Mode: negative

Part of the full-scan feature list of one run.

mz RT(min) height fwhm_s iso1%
173.102 0.82 8.5e2 3 -
145.059 0.83 1.2e3 3 -
131.045 0.83 6.7e2 2 -
108.903 0.83 2.8e2 2 -
113.036 0.83 8.9e1 2 -
752.583 0.83 8.0e1 2 -
114.021 0.83 6.7e1 3 -
132.028 0.84 1.6e3 2 -
127.050 0.84 2.4e2 2 -
678.647 0.84 2.2e2 2 -
912.562 0.84 1.2e2 3 -
109.040 0.84 6.3e1 2 -
1010.539 0.84 3.8e1 2 -
333.060 0.85 4.9e2 3 -
504.760 0.85 4.8e2 2 -
232.897 0.85 4.7e2 3 -
368.829 0.85 4.3e2 2 -
640.695 0.85 3.7e2 2 -
602.738 0.85 2.0e2 2 -
259.023 0.85 2.0e2 3 -
486.754 0.85 1.7e2 2 -
642.690 0.85 1.6e2 3 -
242.076 0.85 1.2e2 3 -
370.830 0.85 9.1e1 3 -
625.930 0.85 6.9e1 2 -
245.042 0.85 5.0e2 3 -
159.965 0.85 1.3e2 2 -
176.936 0.85 8.2e1 2 -
102.056 0.85 5.4e1 3 -
507.725 0.85 5.3e1 2 -
162.939 0.86 3.2e2 2 -
197.918 0.86 2.1e2 3 -
165.039 0.88 6.4e1 4 -
352.095 0.88 6.0e1 3 -
107.994 0.90 5.9e1 5 -
299.031 0.90 4.3e1 3 -
602.997 0.90 1.2e2 5 -
261.074 0.90 1.1e2 3 -
316.741 0.91 1.8e2 3 -
318.739 0.91 8.1e1 3 -
565.045 0.92 6.5e2 12 18
700.976 0.92 7.7e1 5 -
549.053 0.92 3.8e1 4 -
262.057 0.93 2.3e2 3 -
158.045 0.93 5.4e1 2 -
575.010 0.94 2.8e2 2 -
535.038 0.94 4.8e1 13 -
718.148 0.95 3.3e3 2 28
1060.270 0.95 4.0e2 2 -
404.108 0.95 2.8e2 3 -
855.087 0.95 7.5e1 3 -
928.184 0.95 6.9e1 3 -
491.991 0.95 5.3e1 2 -
242.080 0.95 5.0e1 5 -
791.034 0.96 2.9e3 3 25
378.031 0.96 2.2e3 2 -
753.081 0.96 1.1e3 2 -
341.106 0.96 8.7e2 4 16
439.083 0.96 7.3e2 4 33
799.070 0.96 7.0e2 2 -
424.024 0.96 4.9e2 3 -
474.005 0.96 4.7e2 2 15
423.031 0.96 4.5e2 4 -
455.997 0.96 4.4e2 3 -
755.082 0.96 2.8e2 3 -
880.209 0.96 1.9e2 3 -
1134.157 0.96 1.3e2 2 -
673.128 0.96 1.2e2 2 -
179.056 0.96 1.1e2 3 -
997.172 0.96 1.1e2 2 -
194.928 0.96 1.1e2 3 -
259.016 0.96 1.1e2 4 -
458.006 0.96 9.1e1 4 -
840.043 0.96 8.0e1 3 -
771.056 0.96 7.9e1 3 -
425.035 0.96 7.9e1 4 -
1040.153 0.96 7.8e1 3 -
526.923 0.96 6.6e1 4 -
643.175 0.96 6.2e1 4 -
323.030 0.96 5.4e1 10 -
837.027 0.96 5.9e2 3 30
1206.035 0.96 1.6e2 3 57
795.027 0.96 1.3e2 4 -
775.049 0.96 7.5e1 4 -
904.968 0.96 6.7e1 3 -
1004.234 0.96 5.0e1 3 -
541.066 0.96 4.2e1 3 -
926.965 0.97 1.7e2 4 -
540.053 0.97 1.7e2 5 -
892.013 0.97 9.7e1 5 -
928.963 0.97 8.6e1 3 -
337.079 0.97 7.9e1 4 -
449.968 0.97 5.5e1 5 -
972.940 0.97 5.0e1 3 -
346.829 0.97 3.4e1 5 -
175.025 0.98 9.7e1 6 -
647.892 0.99 1.1e2 6 -
512.967 0.99 8.1e1 4 -
115.004 0.99 6.6e1 17 -
685.842 0.99 3.5e1 4 -
